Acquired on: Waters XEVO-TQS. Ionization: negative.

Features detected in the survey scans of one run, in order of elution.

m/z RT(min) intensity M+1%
155.758 2.22 3.3e6 -
136.680 2.22 3.1e6 -
156.015 2.22 3.1e6 -
132.902 2.22 3.0e6 -
201.726 2.22 3.0e6 -
132.838 2.22 2.8e6 -
168.627 2.22 2.7e6 -
153.518 2.22 2.4e6 -
135.655 2.22 2.3e6 -
125.540 2.22 2.2e6 -
135.847 2.22 2.1e6 -
160.688 2.26 1.1e7 -
160.304 2.26 7.2e6 -
114.976 2.26 5.4e6 -
257.487 2.26 5.1e6 -
135.143 2.26 5.1e6 -
161.200 2.26 3.3e6 -
136.488 2.26 3.1e6 -
160.240 2.26 2.9e6 -
168.883 2.26 2.7e6 -
163.249 2.26 2.1e6 -
255.886 2.30 6.1e6 -
257.423 2.30 5.9e6 -
257.999 2.30 5.4e6 -
257.743 2.30 5.3e6 -
257.871 2.30 4.8e6 -
257.935 2.30 4.6e6 -
115.296 2.30 2.8e6 -
425.977 2.30 2.1e6 -
404.212 2.30 1.7e6 -
161.072 2.35 7.9e6 -
70.927 2.35 1.6e6 -
158.896 2.35 1.5e6 -
454.334 2.35 1.3e6 -
401.779 2.39 2.6e6 -
403.700 2.39 2.4e6 -
402.035 2.39 2.0e6 -
430.137 2.39 1.9e6 -
403.956 2.39 1.1e6 -
258.959 2.43 2.9e6 -
259.023 2.43 2.9e6 -
258.831 2.43 2.8e6 -
258.511 2.43 2.3e6 -
401.843 2.43 2.3e6 -
401.971 2.43 2.2e6 -
430.073 2.43 2.1e6 -
404.148 2.43 1.8e6 -
426.041 2.43 1.8e6 -
259.087 2.43 1.8e6 -
430.265 2.43 1.7e6 -
430.586 2.43 1.4e6 -
259.151 2.43 1.1e6 -
252.877 2.43 8.6e5 -
198.717 2.48 4.8e6 -
258.703 2.48 4.7e6 -
258.575 2.48 2.4e6 -
198.845 2.48 2.4e6 -
258.447 2.48 2.2e6 -
198.589 2.48 2.2e6 -
432.122 2.48 2.2e6 -
198.525 2.48 2.1e6 -
429.945 2.48 2.0e6 -
429.881 2.48 1.7e6 -
404.020 2.48 1.7e6 -
430.009 2.48 1.6e6 -
404.340 2.48 1.6e6 -
258.639 2.48 1.3e6 -
453.758 2.48 1.3e6 -
432.186 2.48 1.2e6 -
404.404 2.48 1.1e6 -
430.521 2.48 9.0e5 -
431.802 2.48 8.2e5 -
429.817 2.52 2.3e6 -
430.393 2.52 2.3e6 -
402.227 2.52 2.2e6 -
432.442 2.52 1.3e6 -
403.636 2.52 1.2e6 -
429.689 2.52 1.2e6 -
402.483 2.52 1.2e6 -
199.037 2.57 3.0e6 -
402.291 2.57 2.0e6 -
402.355 2.57 1.9e6 -
199.101 2.61 3.0e6 -
164.465 2.65 4.7e6 -
198.973 2.65 3.3e6 -
498.695 2.65 2.0e6 -
183.160 2.70 1.2e7 -
162.609 2.70 1.2e7 -
162.801 2.70 1.2e7 -
162.737 2.70 1.1e7 -
162.929 2.70 1.1e7 -
160.816 2.70 1.0e7 -
162.993 2.70 1.0e7 -
162.481 2.70 9.6e6 -
160.752 2.70 9.2e6 -
162.545 2.70 9.2e6 -
162.673 2.70 8.4e6 -
182.456 2.70 8.1e6 -
185.016 2.70 8.0e6 -
162.417 2.70 7.9e6 -
161.008 2.70 7.8e6 -
163.057 2.70 7.8e6 -
160.944 2.70 7.8e6 -
160.560 2.70 7.5e6 -
162.353 2.70 6.6e6 -
184.952 2.70 6.5e6 -
164.722 2.70 6.3e6 -
162.289 2.70 6.1e6 -
134.695 2.70 5.9e6 -
134.887 2.70 5.9e6 -
161.072 2.70 5.5e6 -
134.439 2.70 5.0e6 -
185.208 2.70 4.8e6 -
163.185 2.70 4.7e6 -
163.121 2.70 4.7e6 -
134.823 2.70 4.6e6 -
136.808 2.70 4.5e6 -
282.710 2.70 4.3e6 -
172.916 2.70 4.2e6 -
135.143 2.70 4.2e6 -
164.529 2.70 4.0e6 -
164.593 2.70 4.0e6 -
172.660 2.70 3.9e6 -
161.136 2.70 3.7e6 -
153.646 2.70 3.7e6 -
136.744 2.70 3.7e6 -
172.596 2.70 3.5e6 -
172.340 2.70 3.4e6 -
170.419 2.70 3.4e6 -
134.375 2.70 3.2e6 -
155.887 2.70 3.2e6 -
155.823 2.70 3.0e6 -
164.337 2.70 2.9e6 -
201.342 2.70 2.9e6 -
154.094 2.70 2.7e6 -
155.951 2.70 2.7e6 -
137.128 2.70 2.6e6 -
155.694 2.70 2.4e6 -
256.462 2.70 2.3e6 -
198.653 2.70 2.1e6 -
201.086 2.70 1.8e6 -
132.710 2.70 1.8e6 -
199.549 2.74 1.2e7 -
183.032 2.74 1.2e7 -
182.968 2.74 1.2e7 -
182.904 2.74 1.1e7 -
182.712 2.74 1.1e7 -
196.156 2.74 1.1e7 -
182.584 2.74 1.0e7 -
182.776 2.74 1.0e7 -
183.096 2.74 9.3e6 -
160.880 2.74 9.3e6 -
182.520 2.74 8.7e6 -
198.205 2.74 7.3e6 -
199.293 2.74 7.2e6 -
195.196 2.74 6.8e6 -
209.344 2.74 6.5e6 -
283.286 2.74 6.2e6 -
197.180 2.74 6.2e6 -
201.918 2.74 6.1e6 -
212.033 2.74 5.9e6 -
135.015 2.74 5.9e6 -
200.125 2.74 5.8e6 -
183.224 2.74 5.7e6 -
211.841 2.74 5.6e6 -
134.631 2.74 5.3e6 -
134.951 2.74 5.2e6 -
184.504 2.74 5.1e6 -
134.567 2.74 4.9e6 -
155.758 2.74 4.9e6 -
210.945 2.74 4.9e6 -
183.288 2.74 4.7e6 -
201.726 2.74 4.2e6 -
210.433 2.74 3.9e6 -
180.023 2.74 3.9e6 -
201.470 2.74 3.8e6 -
201.790 2.74 3.7e6 -
210.689 2.74 3.5e6 -
134.503 2.74 3.4e6 -
210.881 2.74 3.4e6 -
201.278 2.74 3.4e6 -
172.724 2.74 3.3e6 -
284.246 2.74 3.1e6 -
153.902 2.74 3.1e6 -
153.774 2.74 3.0e6 -
211.201 2.74 3.0e6 -
169.139 2.74 3.0e6 -
198.269 2.74 3.0e6 -
161.200 2.74 3.0e6 -
199.165 2.74 2.8e6 -
211.265 2.74 2.7e6 -
193.915 2.74 2.7e6 -
153.710 2.74 2.6e6 -
201.214 2.74 2.3e6 -
193.851 2.74 2.0e6 -
153.518 2.74 2.0e6 -
135.207 2.74 1.7e6 -
195.132 2.74 1.6e6 -
197.244 2.79 1.3e7 -
209.408 2.79 1.2e7 -
199.421 2.79 1.1e7 -
195.260 2.79 1.1e7 -
199.997 2.79 1.1e7 -
199.357 2.79 9.6e6 -
162.865 2.79 9.5e6 -
210.304 2.79 8.8e6 -
210.369 2.79 6.1e6 -
137.000 2.79 5.6e6 -
199.229 2.79 5.5e6 -
200.189 2.79 4.3e6 -
211.137 2.79 4.1e6 -
174.837 2.79 3.7e6 -
173.044 2.79 3.1e6 -
174.965 2.79 2.9e6 -
201.982 2.79 2.7e6 -
179.639 2.79 2.7e6 -
283.670 2.79 2.6e6 -
173.108 2.79 2.5e6 -
174.773 2.79 2.3e6 -
153.966 2.79 2.2e6 -
127.973 2.79 1.5e6 -
199.485 2.83 1.1e7 -
255.182 2.83 8.5e6 -
196.220 2.83 5.7e6 -
179.447 2.83 4.8e6 -
150.957 2.83 4.5e6 -
210.753 2.83 4.3e6 -
201.598 2.83 3.9e6 -
201.662 2.83 3.4e6 -
123.747 2.83 3.4e6 -
125.988 2.83 2.9e6 -
174.709 2.83 2.9e6 -
154.030 2.83 2.8e6 -
451.390 2.83 2.6e6 -
253.390 2.83 2.5e6 -
451.518 2.83 2.2e6 -
479.299 2.83 1.9e6 -
252.941 2.83 1.8e6 -
283.734 2.83 1.6e6 -
283.798 2.83 1.4e6 -
200.061 2.87 1.1e7 -
178.550 2.87 8.0e6 -
179.382 2.87 6.5e6 -
261.904 2.87 5.6e6 -
283.350 2.87 5.3e6 -
170.804 2.87 3.9e6 -
123.491 2.87 3.8e6 -
126.052 2.87 3.8e6 -
477.763 2.87 3.7e6 -
201.854 2.87 3.6e6 -
478.595 2.87 3.6e6 -
125.860 2.87 3.0e6 -
124.131 2.87 2.9e6 -
168.627 2.87 2.8e6 -
219.651 2.87 2.8e6 -
261.968 2.87 2.8e6 -
171.060 2.87 2.7e6 -
219.972 2.87 2.7e6 -
221.700 2.87 2.6e6 -
201.534 2.87 2.6e6 -
151.341 2.87 2.4e6 -
174.645 2.87 2.3e6 -
202.110 2.87 2.2e6 -
126.116 2.87 2.2e6 -
174.453 2.87 1.9e6 -
232.839 2.87 1.9e6 -
200.894 2.87 1.8e6 -
255.758 2.92 1.2e7 -
257.871 2.92 1.2e7 -
255.502 2.92 1.2e7 -
257.679 2.92 1.1e7 -
257.935 2.92 1.1e7 -
257.359 2.92 1.0e7 -
257.615 2.92 1.0e7 -
255.630 2.92 1.0e7 -
255.246 2.92 9.8e6 -
257.551 2.92 9.6e6 -
258.063 2.92 9.5e6 -
257.487 2.92 9.4e6 -
257.999 2.92 8.4e6 -
257.423 2.92 8.3e6 -
258.127 2.92 6.9e6 -
257.295 2.92 6.9e6 -
256.078 2.92 6.7e6 -
259.471 2.92 6.1e6 -
151.021 2.92 5.4e6 -
259.535 2.92 5.2e6 -
259.663 2.92 5.0e6 -
259.343 2.92 4.3e6 -
260.047 2.92 4.2e6 -
259.855 2.92 4.2e6 -
150.637 2.92 4.1e6 -
259.791 2.92 4.0e6 -
259.727 2.92 3.8e6 -
259.279 2.92 3.5e6 -
258.191 2.92 3.4e6 -
261.776 2.92 3.4e6 -
168.883 2.92 3.3e6 -
262.032 2.92 3.0e6 -
261.840 2.92 2.9e6 -
261.328 2.92 2.7e6 -
179.767 2.92 2.7e6 -
256.270 2.92 2.5e6 -
263.889 2.92 2.4e6 -
179.703 2.92 2.4e6 -
221.636 2.92 2.3e6 -
451.326 2.92 2.3e6 -
260.111 2.92 2.0e6 -
253.326 2.92 1.7e6 -
255.694 2.96 1.1e7 -
255.950 2.96 1.1e7 -
255.886 2.96 1.0e7 -
256.014 2.96 9.4e6 -
178.614 2.96 9.4e6 -
256.142 2.96 7.2e6 -
283.222 2.96 6.7e6 -
283.158 2.96 5.7e6 -
123.811 2.96 5.0e6 -
254.670 2.96 5.0e6 -
257.231 2.96 4.9e6 -
259.599 2.96 4.7e6 -
170.996 2.96 4.6e6 -
219.715 2.96 4.5e6 -
172.980 2.96 4.0e6 -
256.206 2.96 4.0e6 -
170.676 2.96 3.8e6 -
168.563 2.96 3.8e6 -
179.831 2.96 3.6e6 -
168.819 2.96 3.5e6 -
259.983 2.96 3.4e6 -
261.712 2.96 3.2e6 -
219.779 2.96 3.1e6 -
219.587 2.96 3.1e6 -
261.648 2.96 3.0e6 -
125.924 2.96 3.0e6 -
168.691 2.96 2.7e6 -
259.407 2.96 2.7e6 -
219.907 2.96 2.7e6 -
256.398 2.96 2.5e6 -
257.167 2.96 2.4e6 -
261.392 2.96 2.3e6 -
123.555 2.96 2.3e6 -
179.575 2.96 2.2e6 -
263.953 2.96 2.1e6 -
200.829 2.96 2.0e6 -
256.334 2.96 1.9e6 -
479.427 2.96 1.8e6 -
169.203 2.96 1.6e6 -
150.893 3.01 5.3e6 -
170.740 3.01 4.7e6 -
151.085 3.01 4.4e6 -
168.947 3.01 3.2e6 -
147.115 3.01 2.6e6 -
179.895 3.01 2.4e6 -
479.235 3.01 2.3e6 -
498.823 3.01 2.1e6 -
168.371 3.01 2.0e6 -
170.291 3.01 1.9e6 -
262.096 3.01 1.6e6 -
170.227 3.01 1.4e6 -
178.678 3.05 1.1e7 -
179.318 3.05 9.6e6 -
140.649 3.05 4.2e6 -
170.612 3.05 4.2e6 -
150.765 3.05 3.8e6 -
170.868 3.05 3.4e6 -
170.484 3.05 3.0e6 -
174.581 3.05 2.7e6 -
170.355 3.05 2.6e6 -
146.603 3.05 2.5e6 -
498.439 3.05 2.4e6 -
174.901 3.05 2.4e6 -
180.151 3.05 2.3e6 -
175.093 3.05 2.1e6 -
253.069 3.05 1.8e6 -
170.932 3.09 5.7e6 -
151.149 3.09 4.5e6 -
172.788 3.09 4.5e6 -
169.011 3.09 3.5e6 -
170.548 3.09 3.5e6 -
172.468 3.09 3.3e6 -
146.795 3.09 3.1e6 -
168.435 3.09 3.1e6 -
175.029 3.09 3.0e6 -
178.422 3.09 2.8e6 -
172.532 3.09 2.8e6 -
171.444 3.09 2.3e6 -
126.180 3.09 2.2e6 -
123.427 3.09 1.9e6 -
265.169 3.09 1.7e6 -
232.903 3.09 1.6e6 -
267.089 3.09 1.1e6 -
178.742 3.14 1.1e7 -
216.578 3.14 7.4e6 -
282.966 3.14 6.7e6 -
140.841 3.14 6.5e6 -
140.905 3.14 5.0e6 -
282.774 3.14 4.5e6 -
151.213 3.14 4.5e6 -
146.859 3.14 4.1e6 -
